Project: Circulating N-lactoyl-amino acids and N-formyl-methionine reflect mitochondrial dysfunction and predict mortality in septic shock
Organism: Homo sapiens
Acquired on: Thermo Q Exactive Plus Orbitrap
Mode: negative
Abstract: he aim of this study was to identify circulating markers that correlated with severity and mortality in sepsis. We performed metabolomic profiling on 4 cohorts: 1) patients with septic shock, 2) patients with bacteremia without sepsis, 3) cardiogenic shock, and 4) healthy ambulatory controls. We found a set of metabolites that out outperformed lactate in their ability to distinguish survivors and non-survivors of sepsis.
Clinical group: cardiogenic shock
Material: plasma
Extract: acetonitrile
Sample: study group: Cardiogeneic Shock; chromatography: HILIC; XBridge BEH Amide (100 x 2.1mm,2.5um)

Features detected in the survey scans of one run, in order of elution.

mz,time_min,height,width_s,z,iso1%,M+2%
294.179,3.02,1.6e4,208,-,-,-
158.970,3.02,1.2e4,19,-,-,-
157.006,3.02,1.2e4,49,-,-,-
227.930,3.02,1.0e4,8,-,-,-
144.046,3.02,9.6e3,17,-,-,-
168.986,3.04,1.9e4,17,-,-,-
109.986,3.04,1.5e4,102,-,-,-
245.953,3.04,1.4e4,11,-,-,-
211.956,3.04,1.3e4,7,-,-,-
143.046,3.04,1.2e4,25,-,-,-
293.959,3.04,9.9e3,9,-,-,-
203.968,3.07,1.5e4,20,-,-,-
161.958,3.07,1.4e4,9,-,-,-
171.961,3.07,1.4e4,73,-,-,-
227.987,3.07,1.3e4,12,-,-,-
166.012,3.07,1.2e4,19,-,-,-
347.004,3.07,1.1e4,21,-,-,-
185.118,3.07,1.1e4,22,-,-,-
206.005,3.07,1.0e4,8,-,-,-
400.868,3.07,9.7e3,9,-,-,-
269.997,3.09,1.9e4,17,-,-,-
124.986,3.09,1.6e4,161,-,-,-
205.922,3.09,1.4e4,25,-,-,-
109.052,3.09,1.1e4,19,-,-,-
98.952,3.09,9.1e3,8,-,-,-
352.863,3.13,1.7e4,73,-,-,-
368.837,3.13,8.6e3,13,-,-,-
339.200,3.15,1.1e4,16,-,-,-
148.970,3.15,9.8e3,25,-,-,-
289.949,3.18,1.9e4,130,-,-,-
90.936,3.18,1.1e4,40,-,-,-
170.046,3.20,1.2e4,12,-,-,-
179.057,3.20,9.8e3,16,-,-,-
190.074,3.22,1.1e4,8,-,-,-
163.942,3.22,1.0e4,26,-,-,-
253.927,3.24,1.3e4,63,-,-,-
232.966,3.24,1.2e4,42,-,-,-
110.981,3.24,8.8e3,16,-,-,-
97.013,3.26,9.5e3,12,-,-,-
192.911,3.26,9.2e3,9,-,-,-
147.963,3.26,9.1e3,24,-,-,-
120.949,3.29,1.3e4,151,-,-,-
277.096,3.29,1.2e4,34,-,-,-
298.924,3.29,1.1e4,22,-,-,-
214.867,3.29,1.0e4,12,-,-,-
134.918,3.29,9.7e3,8,-,-,-
77.015,3.31,2.1e4,114,-,-,-
280.895,3.31,1.9e4,119,-,-,-
282.893,3.31,1.7e4,108,-,-,-
296.927,3.31,1.6e4,103,-,-,-
426.878,3.31,1.5e4,102,-,-,-
102.957,3.31,1.2e4,108,-,-,-
322.885,3.31,8.8e3,13,-,-,-
117.046,3.31,8.7e3,8,-,-,-
368.894,3.33,2.1e4,106,-,-,-
83.962,3.33,1.4e4,91,-,-,-
134.865,3.33,9.0e3,17,-,-,-
117.976,3.35,1.3e4,91,-,-,-
144.992,3.35,1.2e4,19,-,-,-
198.897,3.35,1.1e4,11,-,-,-
280.901,3.35,8.7e3,9,-,-,-
187.955,3.37,2.2e4,114,-,-,-
346.929,3.37,1.5e4,87,-,-,-
334.896,3.40,2.0e4,86,-,-,-
162.020,3.40,1.1e4,60,-,-,-
219.176,3.40,1.1e4,30,-,-,-
161.036,3.40,1.1e4,17,-,-,-
310.141,3.40,1.0e4,30,-,-,-
198.962,3.42,2.1e4,123,-,-,-
172.062,3.42,1.2e4,8,-,-,-
144.046,3.42,1.1e4,40,-,-,-
252.979,3.42,9.9e3,9,-,-,-
322.911,3.42,9.6e3,24,-,-,-
360.907,3.44,1.9e4,173,-,-,-
158.127,3.44,1.4e4,202,-,-,-
162.056,3.44,1.0e4,20,-,-,-
224.093,3.44,9.5e3,15,-,-,-
143.035,3.46,1.1e4,45,-,-,-
156.921,3.46,9.6e3,17,-,-,-
135.895,3.46,9.4e3,16,-,-,-
146.036,3.46,8.5e3,11,-,-,-
184.968,3.48,1.6e4,114,-,-,-
313.931,3.48,1.2e4,9,-,-,-
87.028,3.48,1.1e4,20,-,-,-
144.030,3.48,9.5e3,9,-,-,-
132.057,3.51,1.9e4,309,-,-,-
136.015,3.51,1.4e4,15,-,-,-
330.899,3.51,1.2e4,75,-,-,-
384.894,3.51,9.7e3,9,-,-,-
154.037,3.51,9.4e3,15,-,-,-
245.940,3.51,9.2e3,30,-,-,-
242.104,3.53,1.2e4,62,-,-,-
150.031,3.53,1.2e4,32,-,-,-
314.930,3.53,9.0e3,7,-,-,-
335.931,3.55,1.3e4,86,-,-,-
392.881,3.57,2.1e4,87,-,-,-
306.937,3.60,2.1e4,103,-,-,-
384.868,3.60,1.5e4,98,-,-,-
432.873,3.60,1.3e4,25,-,-,-
173.082,3.60,1.0e4,17,-,-,-
